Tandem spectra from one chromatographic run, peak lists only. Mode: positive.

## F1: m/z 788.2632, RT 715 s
117.9478 2
184.0723 2
185.0455 2
198.9709 5
199.9711 2
216.9742 3
223.0570 5
225.0410 2
237.0764 100
238.0790 19
239.0740 16
241.0831 3
299.0620 3
311.0988 6
312.0979 6
366.1795 3
443.1206 2
543.0627 2
573.4872 5
574.4924 3
719.6055 4
720.5920 3

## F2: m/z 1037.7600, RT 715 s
123.1130 6
164.1481 8
221.2191 6
226.9505 8
237.0795 6
239.0956 10
314.1194 7
383.2756 6
416.9987 6
459.2364 6
460.2608 7
474.9919 6
501.4550 6
519.9537 8
758.5158 6
770.4620 7
781.5118 15
881.7685 6
899.6974 6
901.7185 6
1034.7346 7
1037.7585 100

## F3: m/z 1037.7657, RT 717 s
105.0703 7
132.0946 7
132.9891 5
163.0532 6
175.1504 6
179.1405 5
181.0678 9
237.0751 10
239.0910 28
241.0892 9
261.2203 8
299.0587 13
313.2734 6
337.2888 5
355.0699 12
357.0915 5
359.0199 7
360.0307 5
401.0997 5
414.3853 5
445.1267 6
459.2475 6
468.1024 5
595.1483 5
757.5379 7
1035.2374 7
1036.2345 7
1037.7684 100

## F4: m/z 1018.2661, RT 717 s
167.0526 16
223.0630 12
225.0419 13
237.0767 100
238.0790 34
239.0776 27
285.0072 14
299.0614 41
300.0593 32
301.0579 17
355.0670 92
356.0677 67
357.0652 75
358.0670 25
359.0282 55
360.0268 23
361.0237 29
371.0989 37
372.0987 34
373.0910 37
374.0929 15
429.0860 27
430.0899 26
431.0850 34
432.0856 13
446.1198 12
447.1143 14
1018.2632 50

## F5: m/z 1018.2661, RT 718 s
167.0544 14
223.0611 22
225.0432 13
237.0775 100
238.0785 36
239.0762 30
285.0075 19
299.0603 60
300.0608 24
301.0574 28
355.0686 95
356.0689 65
357.0671 65
358.0660 21
359.0281 48
360.0261 28
361.0248 33
371.0995 43
372.1003 25
373.0937 31
374.0921 17
429.0885 41
430.0877 28
431.0875 33
432.0843 13
446.1176 13
447.1164 12
1018.2609 71

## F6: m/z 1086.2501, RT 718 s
355.0684 8
373.0717 8
447.0893 26
448.0955 10
449.0866 8
467.0988 20
468.1046 10
469.1005 8
521.1083 68
522.1085 31
523.1063 21
524.1066 9
541.1202 69
542.1199 33
543.1157 30
595.1297 20
596.1318 10
597.1231 12
615.1374 28
616.1407 9
617.1373 11
689.1602 8
1017.2654 99
1018.2664 100
1019.2593 86
1020.2627 39
1021.2574 26
1022.2524 11

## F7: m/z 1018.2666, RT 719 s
167.0525 16
223.0612 20
237.0770 93
238.0775 42
239.0825 30
285.0085 16
297.0807 13
299.0598 61
300.0605 25
301.0570 34
355.0677 100
356.0682 62
357.0660 72
358.0657 24
359.0258 43
360.0250 25
361.0254 34
371.0992 37
372.0987 25
373.0933 32
374.0899 16
429.0882 30
430.0899 22
431.0871 28
432.0872 13
446.1176 13
447.1158 14
1018.2612 82

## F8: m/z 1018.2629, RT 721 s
167.0520 24
223.0599 14
225.0438 11
237.0766 100
238.0776 35
239.0783 30
285.0057 13
299.0594 48
300.0588 25
301.0580 28
355.0671 80
356.0676 50
357.0662 65
358.0644 22
359.0271 36
359.0654 9
360.0269 28
361.0250 31
371.0996 31
372.0997 33
373.0921 34
429.0876 24
430.0874 26
431.0850 30
432.0822 11
445.1186 9
447.1137 10
1018.2593 53

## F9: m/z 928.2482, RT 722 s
167.0526 21
223.0618 36
225.0433 17
285.0088 27
286.0105 16
287.0085 17
299.0592 64
300.0595 32
301.0577 40
302.0580 13
355.0679 97
356.0681 96
357.0663 100
358.0642 33
359.0288 60
360.0264 41
361.0244 46
362.0239 12
371.1010 34
372.0984 27
373.0959 38
374.0887 16
375.0796 15
429.0876 21
430.0878 18
431.0837 36
432.0824 15
928.2458 68

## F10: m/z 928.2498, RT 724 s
167.0536 19
223.0598 35
224.0626 15
225.0383 32
285.0060 30
286.0088 14
287.0031 15
297.0802 23
299.0603 74
300.0617 23
301.0565 46
355.0674 99
356.0697 85
357.0668 100
358.0647 29
359.0271 59
359.0618 18
360.0295 16
361.0235 52
371.0993 32
372.1008 24
373.0960 28
374.0883 20
375.0741 14
415.0480 14
430.0846 16
431.0851 24
928.2527 77

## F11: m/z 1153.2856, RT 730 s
223.0616 8
239.0928 10
285.0079 7
299.0610 26
300.0597 11
301.0573 12
355.0683 57
356.0685 43
357.0662 45
358.0674 17
359.0268 22
359.0614 7
360.0276 12
361.0234 16
371.0999 37
372.1009 25
373.0963 27
374.0945 11
429.0859 19
430.0884 17
431.0851 25
432.0853 14
445.1191 11
446.1194 12
447.1177 13
505.1074 7
1151.2841 90
1153.2834 100

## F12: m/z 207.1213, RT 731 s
108.0402 6
123.0542 7
123.0774 6
124.0845 14
125.0681 7
125.0866 5
134.0634 4
135.0869 5
148.0843 100
149.1040 5
150.0696 7
150.1028 5
163.0635 5
163.1296 6
164.0479 6
165.1107 39
166.0989 6
205.1630 6

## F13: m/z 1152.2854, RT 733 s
225.0456 3
239.0951 5
285.0051 6
299.0592 15
300.0589 6
301.0571 5
355.0686 37
356.0672 23
357.0656 25
358.0692 10
359.0284 12
360.0269 7
361.0259 6
362.0208 3
371.1010 22
372.0986 14
373.0931 14
374.0999 4
375.0901 4
429.0886 14
430.0883 13
431.0820 10
432.0842 4
445.1194 8
446.1219 6
447.1159 8
505.1024 5
1152.2850 100

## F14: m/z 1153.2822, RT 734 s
158.9614 4
200.9472 4
226.9474 22
242.9248 4
297.0876 4
300.0592 5
301.0553 4
302.0575 4
355.0693 10
356.0757 5
357.0645 10
358.0642 4
359.0265 6
360.0214 4
361.0280 6
362.9307 6
371.0972 7
373.0988 4
429.0871 5
430.9323 4
431.0842 5
432.0881 4
447.1136 4
448.1210 8
472.9117 5
512.9417 4
1151.2827 77
1153.2802 100

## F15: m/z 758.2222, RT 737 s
149.0419 13
167.0535 40
168.0509 6
184.0698 17
221.0826 6
225.0401 32
226.0412 5
239.0931 44
240.0954 13
281.0477 17
285.0083 6
299.0594 100
300.0602 30
301.0579 13
341.0146 10
344.9737 8
355.0681 27
356.0691 8
359.0267 50
360.0263 19
361.0255 9
415.0322 25
416.0396 8
417.0326 8
429.0872 21
430.0855 8
503.1091 7
504.1057 6

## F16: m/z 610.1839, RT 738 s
149.0421 7
167.0520 37
168.0567 6
221.0822 8
225.0401 10
239.0928 62
240.0923 18
241.0913 9
266.9969 9
268.9772 7
281.0499 11
285.0074 52
286.0087 10
287.0067 9
299.0602 64
300.0609 14
303.0187 21
304.0233 6
344.9745 13
355.0686 100
356.0689 37
357.0670 19
373.0800 11
400.9807 8
415.0372 10
418.9941 22
419.9922 8
420.9936 7

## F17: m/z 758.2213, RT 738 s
149.0424 7
167.0529 42
168.0541 6
184.0704 11
225.0410 26
226.0411 5
239.0920 41
240.0933 9
281.0490 13
285.0106 6
299.0600 100
300.0594 19
301.0580 11
344.9760 12
345.9745 5
355.0692 27
356.0696 9
357.0684 5
359.0263 63
360.0283 12
361.0260 10
415.0339 26
416.0387 8
417.0296 6
429.0861 17
430.0896 7
475.0021 5
503.1055 12

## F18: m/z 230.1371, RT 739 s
104.0486 2
107.0581 15
108.0620 3
121.0765 3
124.0836 31
125.0899 5
131.0575 4
134.0580 2
148.0848 34
149.0794 35
150.0821 3
154.0731 2
189.1090 16
190.1124 4
191.1497 2
213.1071 3
215.0834 2
215.1135 2
230.1379 100

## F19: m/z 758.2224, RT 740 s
149.0414 7
167.0522 35
184.0707 6
225.0411 27
239.0923 39
240.0928 9
241.0906 5
281.0482 13
285.0076 7
299.0605 100
300.0618 24
301.0586 10
341.0167 7
344.9759 8
355.0664 23
356.0701 5
357.0638 5
359.0265 52
360.0267 15
361.0233 9
415.0355 22
416.0356 8
417.0339 6
429.0889 15
430.0915 6
431.0806 5
503.1068 9
504.1065 6

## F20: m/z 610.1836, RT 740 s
167.0522 29
221.0827 10
225.0433 6
239.0927 67
240.0945 21
241.0906 7
266.9995 10
268.9800 5
281.0518 11
285.0084 53
286.0092 15
287.0071 4
299.0596 63
300.0626 13
301.0567 13
303.0189 21
304.0140 6
344.9761 15
355.0688 100
356.0693 30
357.0648 19
373.0779 11
400.9834 6
415.0355 9
418.9932 21
419.9948 12
420.9930 4
489.0588 5

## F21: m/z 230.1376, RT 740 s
100.9575 1
106.0484 1
107.0566 11
108.0604 1
114.9717 1
118.9690 1
119.9728 2
124.0846 36
131.0521 3
133.0604 1
146.9958 2
148.0832 21
149.0812 11
150.0849 2
156.9906 2
172.0818 3
174.1025 1
181.0982 1
188.0833 1
189.1080 6
190.0923 2
190.1231 2
202.1048 1
212.0961 1
230.1369 100

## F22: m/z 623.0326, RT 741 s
269.9344 5
287.9439 5
289.9402 8
290.9249 6
291.9516 5
309.9504 4
311.9501 6
329.9610 4
331.9536 12
333.9459 6
349.9634 6
351.9585 10
354.9435 4
391.9674 5
393.9678 29
413.9769 15
415.9706 19
416.9659 4
455.9855 20
457.9846 6
475.9941 23
477.9896 39
540.0045 93
541.0123 11
542.0124 6
558.0154 30
559.0189 6
623.0323 100

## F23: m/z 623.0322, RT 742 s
269.9353 6
274.9282 3
287.9446 8
289.9412 10
291.9362 6
311.9447 5
329.9594 5
331.9534 16
332.9355 4
351.9584 8
352.9456 5
353.9551 7
371.9684 4
373.9674 5
393.9684 24
395.9689 4
413.9759 17
415.9716 17
455.9866 25
457.9769 5
475.9930 26
477.9874 44
478.9848 4
540.0051 100
541.0062 15
558.0157 31
559.0118 4
623.0318 92

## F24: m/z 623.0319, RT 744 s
125.9884 4
204.9729 5
247.9278 4
269.9298 4
287.9432 5
289.9377 7
291.9369 6
329.9576 6
331.9515 15
351.9570 11
352.9434 4
354.9415 4
373.9631 4
393.9697 25
411.9791 4
413.9724 15
415.9733 14
455.9847 21
457.9834 4
475.9911 27
477.9890 38
478.9882 4
493.9991 4
540.0046 100
541.0099 15
558.0150 33
559.0189 4
623.0327 86

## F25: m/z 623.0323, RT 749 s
269.9331 5
289.9406 7
331.9527 10
333.9495 4
351.9566 8
353.9512 5
373.9665 6
393.9691 22
413.9759 13
415.9710 17
455.9858 17
457.9832 4
475.9921 21
476.9965 4
477.9891 36
478.9908 5
540.0052 95
541.0060 10
558.0140 32
559.0160 4
623.0319 100

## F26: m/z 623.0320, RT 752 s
245.9337 4
269.9348 4
287.9465 4
289.9417 6
290.9256 4
291.9377 4
311.9459 4
329.9557 5
331.9517 10
333.9481 4
351.9577 9
353.9531 5
373.9650 4
391.9739 4
393.9697 27
395.9630 5
413.9768 15
415.9718 13
455.9872 18
457.9826 7
475.9930 22
477.9891 39
478.9878 6
540.0054 100
541.0090 10
558.0156 31
559.0203 4
623.0311 93

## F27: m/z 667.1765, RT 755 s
149.0406 3
167.0526 16
168.0552 2
221.0810 2
225.0408 12
226.0433 3
227.0201 3
239.0918 14
240.0974 3
285.0087 7
299.0612 8
303.0148 2
341.0154 7
342.9917 5
355.0671 6
356.0659 3
357.0639 2
359.0275 38
360.0270 8
361.0279 7
418.9952 3
429.0893 8
430.0887 2
475.9894 2
540.0057 5
558.0153 4
622.0294 100
623.0288 13

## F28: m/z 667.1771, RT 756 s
149.0420 4
167.0531 15
221.0832 2
223.0586 3
225.0401 11
226.0399 2
239.0913 14
240.0927 3
266.9984 2
285.0074 8
299.0605 10
300.0600 2
303.0147 2
341.0157 3
342.0177 2
355.0684 9
356.0678 3
357.0665 3
359.0255 42
360.0268 11
361.0225 5
418.9934 4
429.0892 7
430.0920 2
477.9868 3
540.0031 6
622.0286 100
623.0253 10

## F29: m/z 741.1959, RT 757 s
147.0619 4
149.0429 16
167.0524 28
169.0576 4
221.0794 5
225.0414 26
226.0385 7
227.0400 5
239.0921 40
240.0957 8
241.0972 4
281.0494 16
285.0096 10
299.0606 100
300.0596 18
301.0592 21
303.0173 5
341.0197 7
342.9903 6
344.9742 14
346.9666 4
355.0636 12
359.0266 31
360.0315 15
361.0249 7
415.0386 15
416.0372 9
430.0909 5

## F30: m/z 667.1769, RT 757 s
149.0460 3
167.0522 15
223.0637 3
225.0403 14
239.0944 19
240.0878 3
241.0928 3
285.0075 11
286.0089 4
299.0606 9
303.0260 3
341.0180 8
342.9985 4
355.0695 9
356.0692 4
357.0655 3
359.0272 45
360.0300 11
361.0256 10
400.9886 3
418.9889 3
429.0852 7
430.0938 3
475.9940 3
477.9958 3
540.0014 7
622.0291 100
623.0310 11

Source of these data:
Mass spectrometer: maXis
Method: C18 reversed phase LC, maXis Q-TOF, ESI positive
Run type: blank
Dataset: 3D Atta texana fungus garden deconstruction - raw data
